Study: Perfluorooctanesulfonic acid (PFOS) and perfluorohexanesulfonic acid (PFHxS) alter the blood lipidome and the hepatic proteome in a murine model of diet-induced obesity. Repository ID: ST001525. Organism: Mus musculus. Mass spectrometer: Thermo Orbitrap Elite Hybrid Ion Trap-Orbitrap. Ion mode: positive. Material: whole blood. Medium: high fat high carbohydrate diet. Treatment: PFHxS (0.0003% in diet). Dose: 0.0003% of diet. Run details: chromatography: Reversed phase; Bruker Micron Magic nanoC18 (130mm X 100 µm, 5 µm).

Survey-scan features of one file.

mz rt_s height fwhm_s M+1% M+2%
399.038 2653 1.6e3 66 - -
523.114 2658 1.6e4 19 - -
397.274 2658 1.0e4 20 28 -
457.350 2658 5.5e3 24 - -
545.401 2658 4.5e3 20 32 -
419.038 2658 2.9e3 173 - -
1024.237 2658 2.8e3 80 - -
719.404 2658 2.6e3 35 - -
354.689 2658 2.5e3 69 - -
355.592 2658 2.5e3 24 - -
1098.256 2658 1.9e3 46 - -
807.457 2658 1.8e3 16 - -
787.162 2658 1.6e3 22 - -
363.250 2662 1.1e4 17 - -
354.610 2662 2.3e3 55 - -
355.471 2666 5.1e3 24 - -
385.177 2666 4.9e3 28 - -
354.757 2666 4.8e3 50 - -
354.667 2666 4.4e3 29 - -
355.385 2666 3.9e3 18 - -
355.500 2666 3.2e3 33 - -
354.697 2666 3.0e3 58 - -
354.784 2666 2.9e3 81 - -
355.443 2666 2.5e3 16 - -
389.112 2670 2.2e4 15 18 18
449.113 2670 2.0e4 20 15 -
382.045 2670 1.4e4 42 25 20
374.079 2670 1.2e4 22 - -
360.062 2670 1.2e4 27 - -
375.077 2670 9.5e3 46 - -
354.806 2670 9.2e3 20 - -
649.123 2670 6.5e3 15 56 -
427.341 2670 5.2e3 20 - -
355.433 2670 5.2e3 20 - -
355.490 2670 4.7e3 30 - -
354.673 2670 4.6e3 25 - -
354.732 2670 4.5e3 24 - -
354.634 2670 4.1e3 15 - -
354.643 2670 3.6e3 33 - -
355.516 2670 3.6e3 18 - -
